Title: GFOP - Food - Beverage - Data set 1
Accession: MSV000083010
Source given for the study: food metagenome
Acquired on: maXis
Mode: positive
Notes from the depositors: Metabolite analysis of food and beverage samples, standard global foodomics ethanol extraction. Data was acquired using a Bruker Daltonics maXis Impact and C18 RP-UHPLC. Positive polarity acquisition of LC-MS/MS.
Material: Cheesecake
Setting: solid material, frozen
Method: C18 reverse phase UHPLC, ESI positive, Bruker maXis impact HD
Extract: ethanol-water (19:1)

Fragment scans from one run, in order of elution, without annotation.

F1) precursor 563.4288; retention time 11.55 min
(155.149 7) | (282.281 7) | (299.225 16) | (310.309 6) | (321.216 8) | (369.300 8) | (453.397 19) | (475.374 9) | (476.379 6) | (561.324 11) | (561.393 8) | (563.431 100)

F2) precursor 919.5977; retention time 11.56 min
(133.084 1) | (261.134 1) | (309.280 26) | (310.285 6) | (525.290 1) | (884.563 1) | (917.619 1) | (919.598 100)

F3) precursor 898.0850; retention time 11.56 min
(265.254 2) | (309.281 20) | (310.283 5) | (895.752 2) | (898.087 100)

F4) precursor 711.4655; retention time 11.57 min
(307.263 9) | (309.275 6) | (708.779 4) | (709.120 9) | (709.509 3) | (711.465 100)

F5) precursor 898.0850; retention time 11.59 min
(133.087 2) | (265.254 2) | (305.156 1) | (309.281 18) | (310.282 8) | (437.231 2) | (898.086 100)

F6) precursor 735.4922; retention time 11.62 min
(307.265 9) | (309.277 18) | (733.473 9) | (733.983 14) | (735.493 100)

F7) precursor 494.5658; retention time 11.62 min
(270.316 3) | (494.566 100)

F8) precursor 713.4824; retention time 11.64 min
(307.264 7) | (309.278 12) | (310.291 3) | (397.298 2) | (711.433 12) | (711.962 5) | (713.483 100)

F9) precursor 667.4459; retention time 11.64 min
(99.083 3) | (117.093 3) | (271.227 5) | (355.286 8) | (380.249 3) | (383.314 4) | (397.299 11) | (409.267 5) | (438.285 4) | (447.293 3) | (467.310 3) | (565.482 6) | (651.436 4) | (667.450 100)

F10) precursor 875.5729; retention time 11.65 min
(309.281 22) | (310.286 3) | (872.567 5) | (873.073 6) | (873.589 6) | (875.569 100)

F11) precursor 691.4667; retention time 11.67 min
(307.270 5) | (309.282 8) | (310.284 3) | (688.515 4) | (689.453 5) | (689.533 7) | (689.940 3) | (691.467 100)

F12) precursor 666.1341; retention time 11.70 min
(309.280 84) | (313.203 34) | (371.241 40) | (380.244 52) | (383.318 36) | (389.252 36) | (438.294 100) | (438.788 40) | (447.290 70) | (467.309 38) | (505.333 46) | (510.333 35) | (554.376 35) | (621.420 56)

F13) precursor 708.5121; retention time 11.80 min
(439.205 10) | (495.267 64) | (496.270 18) | (551.329 93) | (552.332 37) | (553.338 6) | (607.393 100) | (608.395 44) | (609.397 10) | (663.454 88) | (664.458 44) | (665.460 10)

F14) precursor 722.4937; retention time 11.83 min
(495.267 9) | (551.331 13) | (552.332 5) | (607.393 14) | (608.395 6) | (663.456 10) | (664.455 4) | (685.437 100) | (686.440 28)

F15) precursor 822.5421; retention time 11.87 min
(309.280 29) | (310.284 7) | (767.488 3) | (767.811 3) | (820.564 3) | (822.540 100)

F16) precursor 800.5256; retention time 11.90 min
(97.106 1) | (265.261 1) | (309.280 22) | (310.285 2) | (629.479 4) | (630.485 2) | (798.049 2) | (798.525 2) | (800.528 100)

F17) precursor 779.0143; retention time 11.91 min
(309.280 22) | (310.282 5) | (776.042 1) | (776.529 1) | (779.014 100)

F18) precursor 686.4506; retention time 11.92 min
(335.256 6) | (452.287 3) | (475.285 6) | (496.823 4) | (579.495 4) | (601.464 3) | (621.424 3) | (629.485 5) | (670.790 3) | (671.127 4) | (683.455 6) | (686.452 100)

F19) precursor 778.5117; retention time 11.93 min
(309.279 25) | (310.279 7) | (776.032 1) | (778.514 100)

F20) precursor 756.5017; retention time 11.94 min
(97.105 1) | (265.256 1) | (309.279 18) | (310.284 6) | (589.485 1) | (753.483 1) | (753.561 3) | (754.014 1) | (754.533 1) | (754.571 2) | (756.500 100)

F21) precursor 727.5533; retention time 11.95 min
(309.279 4) | (317.210 4) | (319.228 11) | (321.243 4) | (410.341 3) | (445.293 9) | (447.306 4) | (639.491 5) | (641.519 5) | (685.435 41) | (686.443 22) | (687.443 6) | (725.535 4) | (727.550 100)

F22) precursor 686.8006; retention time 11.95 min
(293.211 3) | (369.300 4) | (371.236 3) | (380.250 4) | (438.287 4) | (447.284 4) | (467.306 6) | (475.293 3) | (505.335 4) | (525.348 5) | (563.381 3) | (601.485 5) | (621.416 5) | (686.799 100)

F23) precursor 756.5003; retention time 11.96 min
(309.279 23) | (310.284 4) | (311.293 1) | (578.583 1) | (753.559 3) | (754.023 1) | (754.527 2) | (754.568 2) | (756.499 100)

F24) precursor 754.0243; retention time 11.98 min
(256.270 7) | (309.281 100) | (310.284 17) | (317.215 8)

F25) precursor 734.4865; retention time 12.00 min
(265.250 2) | (309.280 18) | (310.283 3) | (311.287 1) | (563.464 3) | (564.474 1) | (687.145 1) | (731.575 1) | (732.509 1) | (734.487 100)

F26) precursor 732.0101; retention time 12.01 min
(309.280 100) | (310.285 23) | (319.223 4) | (321.238 4) | (563.467 24) | (564.471 8) | (641.513 4) | (728.553 19) | (729.561 64) | (732.005 4)

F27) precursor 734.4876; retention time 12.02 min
(309.281 18) | (310.281 3) | (311.282 1) | (563.467 6) | (564.472 2) | (731.496 1) | (731.568 3) | (734.486 100)

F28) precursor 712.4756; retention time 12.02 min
(135.119 1) | (309.279 12) | (310.283 5) | (608.392 1) | (687.132 1) | (712.474 100)

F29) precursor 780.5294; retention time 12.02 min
(265.253 3) | (309.280 26) | (310.283 7) | (778.047 3) | (778.518 19) | (779.009 20) | (780.527 100)

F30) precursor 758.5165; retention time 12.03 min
(309.280 28) | (310.281 6) | (589.488 2) | (591.456 2) | (755.462 4) | (755.578 3) | (756.498 13) | (756.999 11) | (758.516 100)

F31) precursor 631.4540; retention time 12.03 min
(335.256 5) | (563.466 100) | (564.467 22) | (565.472 8) | (629.425 6) | (629.473 18)

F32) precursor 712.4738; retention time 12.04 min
(265.252 2) | (309.280 13) | (310.287 2) | (655.489 1) | (687.137 2) | (712.472 100)

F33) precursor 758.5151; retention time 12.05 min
(265.257 1) | (309.280 23) | (310.283 6) | (353.302 1) | (589.477 3) | (590.479 1) | (591.460 3) | (755.454 2) | (755.580 3) | (756.498 15) | (757.002 10) | (758.516 100)

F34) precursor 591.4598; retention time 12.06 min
(123.118 6) | (299.226 7) | (310.313 6) | (321.211 4) | (327.262 6) | (369.299 6) | (453.393 6) | (481.424 6) | (503.406 6) | (588.560 5) | (589.437 8) | (589.480 32) | (591.460 100)

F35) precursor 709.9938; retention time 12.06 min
(309.277 100) | (495.260 22) | (607.389 18) | (641.513 37) | (663.462 30) | (686.801 23) | (706.476 56) | (706.813 26) | (707.484 27)

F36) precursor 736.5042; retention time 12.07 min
(309.278 20) | (310.284 3) | (349.194 1) | (734.487 8) | (734.985 4) | (736.501 100)

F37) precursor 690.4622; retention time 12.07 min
(309.281 9) | (310.281 3) | (686.446 2) | (686.805 18) | (687.134 25) | (687.472 31) | (687.804 15) | (688.139 3) | (688.471 2) | (690.460 100)

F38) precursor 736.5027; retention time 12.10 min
(95.089 1) | (309.280 25) | (310.284 8) | (311.286 1) | (353.308 1) | (734.489 7) | (734.991 8) | (736.502 100)

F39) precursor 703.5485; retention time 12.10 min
(293.210 2) | (309.281 2) | (321.240 9) | (383.317 4) | (423.268 2) | (447.303 3) | (475.344 5) | (587.467 6) | (588.475 2) | (690.128 2) | (701.482 17) | (701.535 30) | (701.983 14) | (703.551 100)

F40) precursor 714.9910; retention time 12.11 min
(309.280 19) | (310.285 4) | (649.497 4) | (650.500 1) | (711.430 3) | (712.474 8) | (712.974 7) | (713.457 2) | (714.992 100)

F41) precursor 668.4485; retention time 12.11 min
(309.280 11) | (666.773 5) | (668.449 100)

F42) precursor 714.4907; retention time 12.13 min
(111.118 1) | (309.281 15) | (310.284 3) | (311.289 1) | (319.223 1) | (393.206 1) | (437.236 1) | (649.503 2) | (711.432 4) | (711.582 1) | (712.469 5) | (712.600 1) | (712.973 4) | (714.489 100)

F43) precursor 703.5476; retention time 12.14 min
(293.211 10) | (294.217 3) | (321.241 6) | (383.322 2) | (411.345 3) | (423.268 2) | (447.311 9) | (587.468 5) | (588.467 3) | (615.495 2) | (690.465 2) | (701.484 5) | (701.527 7) | (703.548 100)

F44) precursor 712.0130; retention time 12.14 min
(247.242 8) | (309.280 100) | (310.286 20) | (551.320 5) | (641.509 38) | (642.523 19) | (643.479 5) | (643.521 9) | (644.500 5) | (664.458 5) | (708.516 9)

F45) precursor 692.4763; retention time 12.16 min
(309.279 15) | (310.284 3) | (349.188 1) | (689.534 2) | (690.464 3) | (690.967 2) | (692.477 100)

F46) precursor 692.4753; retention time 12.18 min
(121.103 1) | (265.252 1) | (309.279 16) | (310.284 4) | (311.289 1) | (689.531 2) | (690.459 4) | (690.540 1) | (690.797 1) | (690.966 2) | (692.476 100)

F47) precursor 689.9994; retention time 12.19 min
(265.249 8) | (309.281 100) | (310.284 18) | (393.212 9) | (686.453 28) | (686.795 40) | (687.130 40) | (687.376 8) | (687.466 46) | (687.807 16) | (688.137 10)

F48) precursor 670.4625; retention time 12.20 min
(309.282 9) | (667.404 5) | (668.418 3) | (670.463 100)

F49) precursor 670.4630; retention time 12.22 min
(265.251 1) | (309.280 10) | (310.282 3) | (667.110 1) | (667.406 3) | (667.548 1) | (667.782 1) | (668.419 2) | (668.945 2) | (670.463 100)

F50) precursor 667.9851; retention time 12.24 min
(309.279 100) | (310.282 28) | (311.282 20)

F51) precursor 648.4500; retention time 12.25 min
(309.281 7) | (337.105 10) | (577.485 10) | (578.485 5) | (648.449 100)

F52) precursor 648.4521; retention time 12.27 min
(309.279 9) | (310.283 4) | (337.106 3) | (577.479 8) | (578.483 5) | (648.450 100)

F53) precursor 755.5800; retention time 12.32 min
(319.223 19) | (437.363 6) | (473.320 5) | (639.496 10) | (755.580 100)

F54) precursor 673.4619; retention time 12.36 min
(327.250 7) | (383.321 4) | (411.341 6) | (433.335 4) | (439.380 9) | (605.475 100) | (606.478 44) | (607.494 7) | (669.924 4)

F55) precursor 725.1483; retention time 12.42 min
(319.228 16) | (321.239 11) | (409.332 13) | (411.348 10) | (423.262 6) | (591.366 6) | (603.530 6) | (620.532 9) | (641.504 7) | (685.434 9) | (686.439 9) | (706.820 8) | (709.471 7) | (725.148 100)

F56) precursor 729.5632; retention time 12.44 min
(319.224 12) | (321.242 7) | (409.335 12) | (411.350 7) | (445.289 5) | (449.319 5) | (641.509 6) | (643.526 5) | (685.426 5) | (725.813 6) | (726.818 5) | (727.479 12) | (727.969 7) | (729.563 100)

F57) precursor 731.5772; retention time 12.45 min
(319.224 10) | (320.229 4) | (321.241 5) | (409.331 5) | (411.349 8) | (449.327 7) | (473.328 4) | (641.513 6) | (729.565 100) | (731.579 91)

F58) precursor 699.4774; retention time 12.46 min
(411.341 8) | (459.343 5) | (631.491 100) | (632.490 42) | (633.499 18)

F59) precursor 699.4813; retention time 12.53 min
(349.240 5) | (383.317 4) | (521.460 4) | (543.441 5) | (631.493 100) | (632.494 37) | (633.500 13)

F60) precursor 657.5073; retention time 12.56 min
(353.272 5) | (354.274 3) | (355.282 6) | (376.250 3) | (377.265 4) | (407.321 5) | (409.337 4) | (429.297 3) | (547.475 5) | (548.476 3) | (569.449 6) | (591.493 4) | (657.506 100)

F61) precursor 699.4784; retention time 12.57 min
(293.210 6) | (521.454 7) | (543.443 7) | (631.494 100) | (632.494 57) | (633.497 14)

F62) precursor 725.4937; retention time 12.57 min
(429.298 5) | (591.500 10) | (657.506 100) | (658.510 53) | (659.517 7) | (661.543 7) | (685.441 8) | (722.490 8) | (725.492 42)

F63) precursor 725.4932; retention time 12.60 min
(355.279 5) | (407.324 6) | (429.290 4) | (547.471 8) | (591.491 6) | (657.509 100) | (658.514 48) | (659.513 8) | (685.440 7) | (723.486 5) | (725.497 48)

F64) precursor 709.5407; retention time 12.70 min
(365.142 6) | (407.320 15) | (409.337 6) | (429.298 11) | (599.498 5) | (643.529 18) | (706.148 5) | (706.469 6) | (709.539 100)

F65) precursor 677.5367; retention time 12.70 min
(155.067 10) | (327.261 4) | (355.289 4) | (365.137 5) | (421.303 4) | (523.474 20) | (524.470 4) | (545.451 13) | (546.457 4) | (551.502 4) | (573.490 9) | (675.515 24) | (677.534 100)

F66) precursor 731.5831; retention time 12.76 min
(321.239 14) | (411.346 8) | (531.411 4) | (559.431 4) | (587.470 4) | (592.498 5) | (727.981 4) | (729.564 17) | (731.576 100)

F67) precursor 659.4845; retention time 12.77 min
(591.496 100) | (592.498 30) | (593.503 10) | (657.506 14)

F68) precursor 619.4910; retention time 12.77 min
(289.957 8) | (327.258 5) | (369.303 7) | (377.256 7) | (393.975 9) | (455.992 9) | (457.987 5) | (475.993 21) | (477.987 26) | (509.458 5) | (540.007 58) | (558.017 23) | (617.516 18) | (619.489 100)

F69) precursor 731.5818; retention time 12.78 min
(293.217 5) | (321.242 15) | (322.246 4) | (411.348 3) | (475.331 5) | (503.370 4) | (615.498 3) | (728.484 3) | (728.549 3) | (729.003 4) | (729.478 3) | (729.564 15) | (731.580 100)

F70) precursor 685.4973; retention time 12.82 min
(405.299 5) | (617.511 100) | (618.518 34) | (619.482 11) | (619.516 13) | (620.492 5) | (683.426 6) | (683.526 22)

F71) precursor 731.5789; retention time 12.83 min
(293.207 6) | (294.212 2) | (321.242 16) | (323.256 2) | (411.352 2) | (475.340 8) | (476.352 2) | (615.503 5) | (616.502 2) | (617.507 2) | (727.977 2) | (728.515 2) | (729.562 12) | (731.580 100)

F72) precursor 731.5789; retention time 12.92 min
(293.210 5) | (321.241 11) | (322.244 3) | (411.347 2) | (425.330 2) | (447.308 6) | (448.315 2) | (475.336 2) | (615.496 3) | (643.525 3) | (727.965 3) | (728.469 2) | (729.561 4) | (731.581 100)

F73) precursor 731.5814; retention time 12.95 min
(155.146 1) | (321.241 12) | (322.236 1) | (411.352 2) | (412.349 1) | (447.310 5) | (448.309 1) | (475.341 2) | (615.501 2) | (643.527 4) | (644.532 2) | (645.518 1) | (729.565 4) | (731.580 100)

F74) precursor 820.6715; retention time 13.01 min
(820.546 3) | (820.666 100)

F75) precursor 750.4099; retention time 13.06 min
(709.382 100) | (710.384 50) | (711.381 58) | (712.385 19)

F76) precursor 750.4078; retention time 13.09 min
(709.381 100) | (710.384 46) | (711.380 52) | (712.384 16)

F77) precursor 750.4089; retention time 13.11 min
(709.381 100) | (710.385 46) | (711.380 52) | (712.383 19)

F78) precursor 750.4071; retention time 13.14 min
(709.381 100) | (710.384 47) | (711.381 52) | (712.384 15)

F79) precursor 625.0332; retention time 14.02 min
(477.990 4) | (540.006 11) | (622.029 100) | (623.032 18)
